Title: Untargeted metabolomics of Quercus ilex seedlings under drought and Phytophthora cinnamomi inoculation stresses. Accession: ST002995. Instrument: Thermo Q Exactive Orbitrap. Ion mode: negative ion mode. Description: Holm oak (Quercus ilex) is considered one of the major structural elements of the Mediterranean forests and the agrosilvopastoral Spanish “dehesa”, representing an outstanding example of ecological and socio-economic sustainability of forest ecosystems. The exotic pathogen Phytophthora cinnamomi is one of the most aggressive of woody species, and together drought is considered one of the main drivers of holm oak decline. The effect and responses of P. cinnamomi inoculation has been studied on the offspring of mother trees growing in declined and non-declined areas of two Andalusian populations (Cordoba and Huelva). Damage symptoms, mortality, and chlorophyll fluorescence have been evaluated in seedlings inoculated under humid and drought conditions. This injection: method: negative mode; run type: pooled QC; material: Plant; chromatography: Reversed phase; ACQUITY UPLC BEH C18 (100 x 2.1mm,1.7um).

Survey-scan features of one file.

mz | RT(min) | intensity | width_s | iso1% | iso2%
627.2283 | 5.54 | 1.0e6 | 6 | - | -
481.0617 | 5.54 | 7.1e5 | 3 | - | -
495.0776 | 5.54 | 5.5e5 | 3 | - | -
889.0706 | 5.54 | 5.3e5 | 3 | - | -
491.2130 | 5.54 | 4.3e5 | 7 | - | -
532.9655 | 5.54 | 4.3e5 | 3 | - | -
660.2079 | 5.55 | 1.5e6 | 3 | - | -
843.2861 | 5.55 | 1.3e6 | 4 | 66 | -
126.9048 | 5.55 | 1.0e6 | 51 | - | -
515.1740 | 5.55 | 9.0e5 | 3 | - | -
589.1902 | 5.55 | 8.6e5 | 4 | 30 | -
175.0973 | 5.55 | 8.5e5 | 3 | - | -
403.1602 | 5.55 | 8.3e5 | 4 | - | -
541.2073 | 5.55 | 6.9e5 | 4 | - | -
555.2282 | 5.55 | 5.6e5 | 3 | - | -
427.1601 | 5.55 | 5.6e5 | 5 | - | -
531.2068 | 5.55 | 4.8e5 | 4 | - | -
381.1316 | 5.57 | 4.5e6 | 3 | 19 | 29
617.1326 | 5.57 | 4.1e6 | 3 | 25 | -
443.1319 | 5.57 | 3.9e6 | 4 | 20 | 5
431.1916 | 5.57 | 3.7e6 | 3 | 22 | -
487.3051 | 5.57 | 3.5e6 | 3 | 23 | 36
537.1972 | 5.57 | 2.4e6 | 4 | 27 | -
565.3209 | 5.57 | 1.4e6 | 3 | 33 | -
408.1503 | 5.57 | 1.0e6 | 3 | - | -
505.1921 | 5.57 | 9.9e5 | 4 | - | -
514.3236 | 5.57 | 9.5e5 | 3 | - | -
183.1022 | 5.57 | 9.4e5 | 6 | - | -
499.1795 | 5.57 | 9.3e5 | 4 | - | -
345.1547 | 5.57 | 7.5e5 | 5 | - | -
509.2020 | 5.57 | 6.8e5 | 3 | - | -
549.3053 | 5.57 | 6.7e5 | 3 | - | -
279.1234 | 5.57 | 6.3e5 | 4 | - | -
571.1270 | 5.57 | 5.9e5 | 3 | - | -
563.3111 | 5.57 | 5.6e5 | 3 | - | -
601.1169 | 5.57 | 4.5e5 | 3 | - | -
539.1176 | 5.57 | 4.2e5 | 3 | - | -
541.1343 | 5.58 | 3.6e6 | 4 | 32 | -
226.9782 | 5.58 | 3.5e6 | 101 | - | -
593.2056 | 5.58 | 3.2e6 | 7 | 27 | 12
577.1898 | 5.58 | 2.3e6 | 4 | 24 | -
463.0857 | 5.58 | 2.0e6 | 3 | 22 | -
367.1521 | 5.58 | 1.0e6 | 4 | - | -
349.0923 | 5.58 | 5.5e5 | 3 | - | -
555.2074 | 5.58 | 4.4e5 | 4 | - | -
477.1972 | 5.59 | 2.4e6 | 4 | 32 | -
559.2175 | 5.59 | 1.2e6 | 7 | 34 | -
427.1216 | 5.59 | 5.8e5 | 3 | - | -
447.1872 | 5.59 | 4.8e5 | 5 | - | -
473.1271 | 5.59 | 4.5e5 | 2 | - | -
211.0246 | 5.59 | 4.4e5 | 3 | - | -
417.1761 | 5.59 | 4.4e5 | 3 | - | -
457.1118 | 5.59 | 4.3e5 | 8 | - | -
581.2231 | 5.61 | 2.7e6 | 9 | 29 | -
485.1880 | 5.61 | 2.5e6 | 3 | 20 | -
307.1394 | 5.61 | 2.3e6 | 5 | 15 | -
565.2282 | 5.61 | 1.8e6 | 3 | - | -
611.2335 | 5.61 | 1.7e6 | 3 | - | -
563.1947 | 5.61 | 9.9e5 | 6 | 29 | -
435.1290 | 5.61 | 8.5e5 | 3 | - | -
465.1974 | 5.61 | 6.4e5 | 5 | - | -
113.5550 | 5.61 | 5.3e5 | 16 | - | -
112.4209 | 5.61 | 5.3e5 | 5 | - | -
553.1738 | 5.61 | 5.1e5 | 5 | - | -
405.1176 | 5.61 | 4.3e5 | 3 | - | -
551.2126 | 5.62 | 4.5e6 | 3 | 25 | -
507.1686 | 5.62 | 3.0e6 | 3 | 24 | -
259.1103 | 5.62 | 3.0e6 | 4 | - | -
112.9817 | 5.62 | 2.6e6 | 13 | - | -
471.1866 | 5.62 | 2.4e6 | 3 | 24 | -
393.1763 | 5.62 | 1.8e6 | 4 | 21 | -
429.1526 | 5.62 | 1.4e6 | 4 | 19 | 27
539.1739 | 5.62 | 1.4e6 | 3 | - | -
491.1531 | 5.62 | 1.4e6 | 4 | - | -
368.0558 | 5.62 | 1.1e6 | 3 | - | -
547.1789 | 5.62 | 5.5e5 | 5 | - | -
110.9756 | 5.64 | 2.8e6 | 20 | - | -
377.1602 | 5.64 | 2.2e6 | 3 | 23 | -
337.1265 | 5.64 | 1.3e6 | 3 | - | -
441.1986 | 5.64 | 1.2e6 | 3 | - | -
515.1899 | 5.64 | 1.2e6 | 7 | 25 | -
179.1075 | 5.64 | 1.1e6 | 3 | - | -
607.2602 | 5.64 | 5.4e5 | 6 | - | -
542.2096 | 5.64 | 4.3e5 | 3 | - | -
423.1657 | 5.65 | 3.1e6 | 2 | - | -
112.9815 | 5.65 | 2.7e6 | 24 | - | -
539.2342 | 5.65 | 2.2e6 | 5 | 28 | -
523.1815 | 5.65 | 1.9e6 | 3 | 30 | -
649.2109 | 5.65 | 5.8e5 | 3 | 34 | -
603.2057 | 5.65 | 5.4e5 | 3 | - | -
599.1972 | 5.65 | 5.3e5 | 3 | - | -
451.1029 | 5.66 | 3.8e6 | 4 | 24 | -
489.1603 | 5.66 | 2.0e6 | 4 | 24 | -
475.1816 | 5.66 | 1.3e6 | 4 | 22 | -
399.1290 | 5.66 | 1.1e6 | 4 | - | -
449.0619 | 5.66 | 1.1e6 | 8 | 19 | -
637.1746 | 5.66 | 9.5e5 | 3 | - | -
551.2332 | 5.66 | 9.1e5 | 6 | 30 | -
621.1583 | 5.66 | 8.2e5 | 4 | - | -
879.2132 | 5.66 | 8.1e5 | 5 | 55 | -
489.1247 | 5.66 | 7.0e5 | 3 | - | -
136.9912 | 5.66 | 6.0e5 | 3 | - | -
591.1690 | 5.66 | 4.3e5 | 4 | - | -
559.1590 | 5.66 | 4.2e5 | 4 | - | -
567.2076 | 5.68 | 4.4e6 | 4 | 27 | -
551.1768 | 5.68 | 3.9e6 | 4 | 32 | -
375.1655 | 5.68 | 3.3e6 | 3 | - | -
503.2107 | 5.68 | 1.9e6 | 3 | 24 | -
171.0661 | 5.68 | 1.7e6 | 4 | - | -
521.2018 | 5.68 | 1.2e6 | 3 | - | -
467.1167 | 5.68 | 1.1e6 | 3 | - | -
443.1539 | 5.68 | 9.6e5 | 4 | - | -
166.9935 | 5.68 | 7.3e5 | 11 | - | -
515.1745 | 5.68 | 6.6e5 | 4 | - | -
665.1691 | 5.68 | 6.2e5 | 3 | - | -
513.1216 | 5.68 | 6.0e5 | 3 | - | -
197.9630 | 5.68 | 5.2e5 | 11 | - | -
597.2181 | 5.69 | 2.7e6 | 4 | 31 | -
501.1607 | 5.69 | 1.3e6 | 4 | - | -
477.0669 | 5.69 | 1.2e6 | 4 | 38 | -
499.1797 | 5.69 | 8.9e5 | 4 | 26 | -
447.0897 | 5.69 | 7.0e5 | 5 | - | -
154.9734 | 5.69 | 6.3e5 | 11 | - | -
227.1286 | 5.69 | 5.9e5 | 3 | - | -
561.0854 | 5.69 | 5.9e5 | 3 | - | -
703.2264 | 5.69 | 4.8e5 | 3 | - | -
152.9779 | 5.69 | 4.7e5 | 11 | - | -
431.0589 | 5.70 | 4.2e6 | 4 | 18 | -
619.2003 | 5.70 | 3.5e6 | 5 | 31 | 11
317.0661 | 5.70 | 2.5e6 | 4 | - | -
555.2231 | 5.70 | 2.2e6 | 5 | 43 | -
361.0924 | 5.70 | 1.7e6 | 3 | - | -
603.1842 | 5.70 | 1.4e6 | 2 | - | -
541.1839 | 5.70 | 1.1e6 | 5 | - | -
525.1968 | 5.70 | 1.1e6 | 3 | - | -
635.1584 | 5.70 | 1.1e6 | 4 | 41 | -
575.1960 | 5.70 | 1.1e6 | 3 | - | -
509.1632 | 5.70 | 1.1e6 | 3 | - | -
403.1603 | 5.70 | 1.0e6 | 4 | - | -
433.1704 | 5.70 | 9.6e5 | 7 | 18 | -
461.1647 | 5.70 | 9.0e5 | 4 | - | -
503.1771 | 5.70 | 6.8e5 | 21 | 34 | -
539.1532 | 5.70 | 6.7e5 | 3 | - | -
573.1963 | 5.70 | 5.5e5 | 4 | - | -
555.1683 | 5.70 | 5.5e5 | 3 | - | -
201.1130 | 5.70 | 5.3e5 | 4 | - | -
427.1219 | 5.70 | 5.2e5 | 7 | - | -
161.0605 | 5.70 | 5.1e5 | 3 | - | -
597.1604 | 5.70 | 4.3e5 | 4 | - | -
393.1554 | 5.72 | 1.5e6 | 2 | - | -
495.0931 | 5.72 | 9.5e5 | 2 | - | -
315.0718 | 5.72 | 6.1e5 | 3 | - | -
470.1775 | 5.72 | 5.3e5 | 4 | - | -
165.0918 | 5.72 | 5.2e5 | 3 | - | -
473.1656 | 5.72 | 4.7e5 | 6 | - | -
455.0594 | 5.72 | 4.4e5 | 6 | - | -
401.0484 | 5.73 | 3.6e6 | 3 | 17 | -
573.2333 | 5.73 | 2.1e6 | 6 | 32 | -
393.1762 | 5.73 | 1.9e6 | 6 | - | -
517.1912 | 5.73 | 1.4e6 | 5 | 32 | -
515.0432 | 5.73 | 1.0e6 | 4 | 23 | -
895.1202 | 5.73 | 8.9e5 | 5 | 51 | -
713.0962 | 5.73 | 8.3e5 | 3 | - | -
619.2386 | 5.73 | 8.2e5 | 7 | 34 | -
599.1033 | 5.75 | 4.4e6 | 4 | 29 | 7
441.1973 | 5.75 | 1.7e6 | 4 | - | -
499.2028 | 5.75 | 1.4e6 | 3 | - | -
249.0798 | 5.75 | 1.0e6 | 4 | - | -
575.1186 | 5.75 | 6.8e5 | 2 | - | -
565.1918 | 5.76 | 1.6e6 | 3 | 29 | -
345.0973 | 5.76 | 1.6e6 | 3 | - | -
435.0927 | 5.76 | 1.0e6 | 4 | - | -
911.1511 | 5.76 | 9.5e5 | 4 | 54 | -
339.1418 | 5.76 | 8.4e5 | 3 | - | -
437.1660 | 5.76 | 8.0e5 | 4 | - | -
379.1970 | 5.76 | 7.6e5 | 4 | - | -
447.1863 | 5.76 | 6.9e5 | 4 | - | -
557.2234 | 5.76 | 6.4e5 | 5 | - | -
749.0622 | 5.76 | 6.0e5 | 2 | - | -
501.0613 | 5.76 | 4.4e5 | 5 | - | -
765.0934 | 5.77 | 4.5e6 | 3 | 38 | -
461.0721 | 5.77 | 3.6e6 | 3 | 24 | -
561.0645 | 5.77 | 3.3e6 | 4 | 21 | 7
316.9933 | 5.77 | 2.0e6 | 4 | - | -
927.1829 | 5.77 | 1.7e6 | 3 | 35 | -
331.0090 | 5.77 | 1.7e6 | 4 | - | -
499.0646 | 5.77 | 1.3e6 | 3 | - | -
435.2236 | 5.77 | 1.0e6 | 4 | - | -
651.2481 | 5.77 | 9.1e5 | 4 | - | -
629.1141 | 5.77 | 9.0e5 | 4 | 36 | -
344.9881 | 5.77 | 8.3e5 | 3 | - | -
349.0196 | 5.77 | 7.5e5 | 3 | - | -
526.0824 | 5.77 | 6.9e5 | 6 | - | -
483.1864 | 5.77 | 6.6e5 | 6 | 28 | -
583.0466 | 5.77 | 6.0e5 | 5 | - | -
363.0353 | 5.77 | 5.8e5 | 2 | - | -
599.0628 | 5.77 | 5.8e5 | 5 | - | -
261.1259 | 5.77 | 5.8e5 | 3 | - | -
681.2369 | 5.77 | 5.3e5 | 3 | - | -
581.0229 | 5.77 | 4.5e5 | 6 | - | -
481.1134 | 5.79 | 2.7e6 | 4 | 27 | -
368.9857 | 5.79 | 1.1e6 | 5 | - | -
603.0043 | 5.79 | 1.1e6 | 3 | - | -
307.1393 | 5.79 | 8.9e5 | 4 | - | -
343.1392 | 5.79 | 7.3e5 | 4 | - | -
623.2181 | 5.80 | 1.5e6 | 6 | 26 | -
491.1912 | 5.80 | 1.1e6 | 3 | - | -
451.1640 | 5.80 | 9.3e5 | 5 | 20 | -
521.2231 | 5.80 | 6.9e5 | 6 | - | -
501.1611 | 5.81 | 2.4e6 | 3 | 20 | -
433.1134 | 5.81 | 2.4e6 | 4 | 23 | -
629.2194 | 5.81 | 1.5e6 | 3 | - | -
547.1062 | 5.81 | 1.4e6 | 4 | - | -
605.1846 | 5.81 | 1.2e6 | 4 | 28 | 19
471.0849 | 5.81 | 9.4e5 | 3 | - | -
479.1190 | 5.81 | 8.1e5 | 4 | - | -
317.0661 | 5.81 | 7.9e5 | 3 | - | -
503.0956 | 5.81 | 7.6e5 | 3 | - | -
491.1555 | 5.81 | 7.3e5 | 5 | - | -
589.1695 | 5.81 | 6.2e5 | 3 | - | -
527.1686 | 5.81 | 4.8e5 | 3 | - | -
551.2335 | 5.81 | 4.8e5 | 4 | - | -
713.2654 | 5.81 | 4.7e5 | 3 | - | -
303.0505 | 5.81 | 4.2e5 | 3 | - | -
215.0095 | 5.83 | 4.6e6 | 436 | - | -
361.1499 | 5.83 | 4.1e6 | 4 | 18 | -
549.1219 | 5.83 | 3.3e6 | 3 | 21 | -
539.2131 | 5.83 | 2.9e6 | 5 | 30 | -
513.1600 | 5.83 | 1.3e6 | 4 | - | -
563.2333 | 5.83 | 1.1e6 | 3 | 27 | -
465.1974 | 5.83 | 9.2e5 | 9 | - | -
653.2055 | 5.83 | 7.8e5 | 4 | 28 | -
491.0829 | 5.83 | 6.3e5 | 4 | - | -
503.1169 | 5.83 | 5.7e5 | 3 | - | -
511.1634 | 5.83 | 5.2e5 | 3 | - | -
595.2599 | 5.84 | 3.5e6 | 7 | 27 | -
110.9756 | 5.84 | 2.7e6 | 9 | - | -
589.2292 | 5.84 | 1.6e6 | 5 | 36 | -
621.2368 | 5.84 | 1.2e6 | 4 | 26 | -
315.0869 | 5.84 | 1.0e6 | 7 | - | -
651.2263 | 5.84 | 7.9e5 | 4 | - | -
255.0872 | 5.84 | 7.6e5 | 3 | - | -
355.1030 | 5.84 | 4.6e5 | 3 | - | -
461.1062 | 5.86 | 1.9e6 | 8 | 28 | -
601.2284 | 5.86 | 1.5e6 | 5 | 33 | -
523.2388 | 5.86 | 1.5e6 | 6 | - | -
671.2544 | 5.86 | 1.2e6 | 4 | 40 | -
567.2077 | 5.86 | 1.2e6 | 3 | - | -
397.1497 | 5.86 | 9.7e5 | 3 | - | -
597.2183 | 5.86 | 7.3e5 | 2 | - | -
439.0664 | 5.86 | 7.2e5 | 3 | - | -
331.1393 | 5.86 | 6.1e5 | 4 | - | -
521.2019 | 5.86 | 4.7e5 | 5 | - | -
519.1864 | 5.86 | 4.4e5 | 4 | - | -
693.2002 | 5.87 | 2.1e6 | 3 | - | -
499.1792 | 5.87 | 1.7e6 | 4 | 22 | -
136.9912 | 5.87 | 1.5e6 | 3 | - | -
447.1868 | 5.87 | 1.2e6 | 4 | - | -
489.1615 | 5.87 | 1.1e6 | 4 | 24 | -
631.2397 | 5.87 | 1.0e6 | 3 | - | -
511.2398 | 5.87 | 9.7e5 | 5 | - | -
381.1316 | 5.87 | 8.7e5 | 5 | - | -
677.1839 | 5.87 | 8.6e5 | 3 | - | -
515.1740 | 5.87 | 8.4e5 | 3 | - | -
615.1841 | 5.87 | 8.0e5 | 3 | - | -
547.2007 | 5.87 | 7.1e5 | 4 | - | -
417.1547 | 5.87 | 6.8e5 | 3 | - | -
347.1131 | 5.87 | 5.3e5 | 11 | - | -
541.1341 | 5.87 | 4.8e5 | 3 | - | -
517.1557 | 5.87 | 4.6e5 | 4 | - | -
413.1425 | 5.88 | 3.6e6 | 3 | 17 | -
443.1319 | 5.88 | 2.8e6 | 3 | 16 | -
523.1635 | 5.88 | 2.5e6 | 3 | 21 | -
569.2231 | 5.88 | 2.4e6 | 3 | 25 | -
595.2011 | 5.88 | 1.2e6 | 3 | 28 | -
637.2109 | 5.88 | 8.7e5 | 3 | - | -
661.1951 | 5.88 | 8.7e5 | 3 | - | -
461.2387 | 5.88 | 8.6e5 | 8 | 27 | -
507.1863 | 5.88 | 7.5e5 | 3 | - | -
465.1146 | 5.88 | 7.3e5 | 3 | - | -
511.1232 | 5.88 | 5.2e5 | 5 | - | -
527.2125 | 5.88 | 4.8e5 | 5 | - | -
131.0711 | 5.90 | 2.1e6 | 3 | - | -
173.0816 | 5.90 | 1.9e6 | 3 | - | -
463.2180 | 5.90 | 1.5e6 | 4 | 20 | -
561.1946 | 5.90 | 1.5e6 | 4 | 22 | -
499.1956 | 5.90 | 1.3e6 | 5 | 25 | -
527.2338 | 5.90 | 1.1e6 | 4 | 28 | 47
359.1343 | 5.90 | 7.9e5 | 4 | - | -
497.1655 | 5.90 | 5.7e5 | 7 | 23 | -
481.2064 | 5.90 | 5.5e5 | 3 | - | -
639.2044 | 5.90 | 5.4e5 | 3 | - | -
669.1942 | 5.90 | 4.5e5 | 4 | - | -
617.2231 | 5.90 | 4.4e5 | 5 | 43 | -
577.1891 | 5.91 | 4.3e6 | 3 | 26 | -
607.1786 | 5.91 | 3.4e6 | 4 | 30 | -
611.2547 | 5.91 | 2.8e6 | 4 | 30 | -
555.2072 | 5.91 | 1.9e6 | 3 | 31 | -
539.2335 | 5.91 | 1.6e6 | 7 | - | -
743.1067 | 5.91 | 1.4e6 | 3 | 30 | -
572.1978 | 5.91 | 1.3e6 | 3 | 23 | -
607.2202 | 5.91 | 9.2e5 | 4 | - | -
461.2020 | 5.91 | 9.1e5 | 3 | - | -
647.2340 | 5.91 | 9.1e5 | 3 | - | -
555.1698 | 5.91 | 7.8e5 | 3 | - | -
112.4205 | 5.91 | 7.6e5 | 14 | - | -
641.1529 | 5.91 | 7.0e5 | 3 | - | -
574.2248 | 5.91 | 6.2e5 | 3 | - | -
373.1286 | 5.91 | 5.6e5 | 3 | - | -
613.2121 | 5.91 | 5.4e5 | 7 | 24 | -
383.1472 | 5.91 | 5.4e5 | 5 | - | -
445.1481 | 5.91 | 5.4e5 | 5 | - | -
467.1192 | 5.91 | 4.8e5 | 4 | - | -
627.1379 | 5.91 | 4.6e5 | 3 | - | -
621.1827 | 5.91 | 4.3e5 | 5 | - | -
461.1639 | 5.92 | 3.8e6 | 4 | 20 | -
473.1651 | 5.92 | 1.3e6 | 9 | 27 | -
547.2380 | 5.92 | 9.8e5 | 5 | 21 | -
635.2525 | 5.92 | 5.6e5 | 5 | - | -
645.1766 | 5.92 | 4.9e5 | 6 | - | -
667.0907 | 5.92 | 4.6e5 | 3 | - | -
547.0698 | 5.94 | 2.3e6 | 3 | 23 | -
635.0800 | 5.94 | 1.8e6 | 3 | 29 | 33
435.2233 | 5.94 | 1.6e6 | 7 | 24 | -
697.0795 | 5.94 | 1.2e6 | 3 | - | -
621.0849 | 5.94 | 1.2e6 | 3 | - | -
501.0645 | 5.94 | 1.1e6 | 5 | 23 | -
563.1947 | 5.94 | 1.0e6 | 4 | - | -
597.0879 | 5.94 | 8.1e5 | 4 | 36 | -
695.5065 | 5.94 | 7.5e5 | 3 | - | -
633.2547 | 5.94 | 6.7e5 | 3 | - | -
531.0538 | 5.94 | 5.9e5 | 3 | - | -
431.0611 | 5.94 | 5.8e5 | 4 | - | -
569.1611 | 5.94 | 5.7e5 | 4 | - | -
674.2552 | 5.94 | 4.5e5 | 4 | - | -
91.4598 | 5.94 | 4.3e5 | 26 | - | -
593.2078 | 5.95 | 3.4e6 | 4 | 25 | -
372.2497 | 5.95 | 2.0e6 | 3 | - | -
440.2371 | 5.95 | 1.5e6 | 3 | - | -
567.2077 | 5.95 | 1.4e6 | 3 | 35 | -
207.0660 | 5.95 | 1.2e6 | 3 | - | -
599.2335 | 5.95 | 1.2e6 | 4 | - | -
503.2110 | 5.95 | 6.6e5 | 8 | 27 | -
403.1139 | 5.95 | 6.5e5 | 3 | - | -
165.0554 | 5.95 | 5.2e5 | 6 | - | -
147.0449 | 5.95 | 5.1e5 | 3 | - | -
635.1951 | 5.95 | 4.2e5 | 3 | - | -
603.2440 | 5.97 | 3.5e6 | 4 | 39 | -
597.2756 | 5.97 | 3.0e6 | 4 | 29 | -
467.1764 | 5.97 | 2.7e6 | 3 | 24 | -
110.9756 | 5.97 | 2.3e6 | 6 | - | -
361.1499 | 5.97 | 1.9e6 | 5 | 16 | -
589.2285 | 5.97 | 1.6e6 | 7 | 33 | -
525.1602 | 5.97 | 8.6e5 | 3 | - | -
649.2491 | 5.97 | 7.8e5 | 4 | 36 | -
553.2282 | 5.97 | 6.9e5 | 3 | - | -
455.1342 | 5.97 | 5.4e5 | 6 | - | -
425.1449 | 5.97 | 4.4e5 | 3 | - | -
521.1842 | 5.98 | 3.9e6 | 3 | 19 | -
445.1685 | 5.98 | 3.5e6 | 6 | 21 | -
583.1658 | 5.98 | 2.6e6 | 4 | 29 | -
533.1266 | 5.98 | 2.4e6 | 4 | 24 | -
419.1342 | 5.98 | 1.9e6 | 4 | 22 | -
625.2129 | 5.98 | 1.6e6 | 3 | 35 | -
505.1694 | 5.98 | 9.0e5 | 4 | - | -
443.1683 | 5.98 | 8.8e5 | 3 | - | -
579.2644 | 5.98 | 8.3e5 | 3 | - | -
537.1606 | 5.98 | 7.9e5 | 4 | 28 | -
471.1655 | 5.98 | 7.5e5 | 4 | - | -
743.2336 | 5.98 | 6.8e5 | 3 | - | -
393.1552 | 5.98 | 6.1e5 | 2 | - | -
477.1395 | 5.98 | 5.4e5 | 3 | - | -
551.2699 | 5.98 | 5.2e5 | 3 | - | -
429.1527 | 5.98 | 4.7e5 | 6 | - | -
581.2813 | 5.98 | 4.4e5 | 3 | - | -
473.1295 | 5.99 | 2.1e6 | 4 | - | -
651.1533 | 5.99 | 7.1e5 | 4 | 29 | -
173.0816 | 6.01 | 1.3e6 | 4 | - | -
131.0711 | 6.01 | 1.1e6 | 5 | - | -
417.1397 | 6.01 | 9.6e5 | 2 | - | -
525.2183 | 6.01 | 7.0e5 | 6 | - | -
497.2236 | 6.01 | 6.2e5 | 4 | - | -
367.1521 | 6.01 | 5.8e5 | 7 | - | -
511.2390 | 6.02 | 3.6e6 | 7 | 26 | 5
471.1864 | 6.02 | 2.9e6 | 3 | 25 | -
539.1738 | 6.02 | 1.8e6 | 3 | - | -
465.1183 | 6.02 | 1.4e6 | 4 | - | -
579.2268 | 6.02 | 1.3e6 | 6 | 23 | -
403.1604 | 6.02 | 1.2e6 | 4 | - | -
579.1115 | 6.02 | 1.0e6 | 4 | - | -
423.2959 | 6.02 | 7.2e5 | 4 | - | -
331.1392 | 6.02 | 7.0e5 | 4 | - | -
555.2243 | 6.02 | 6.7e5 | 4 | - | -
523.2386 | 6.03 | 4.6e6 | 5 | 24 | 5
431.1916 | 6.03 | 3.7e6 | 6 | 22 | -
319.1392 | 6.03 | 3.7e6 | 4 | 15 | -
503.1398 | 6.03 | 3.5e6 | 3 | 19 | -
517.1895 | 6.03 | 3.2e6 | 5 | 27 | -
547.1789 | 6.03 | 2.0e6 | 3 | - | -
451.2070 | 6.03 | 1.8e6 | 4 | - | -
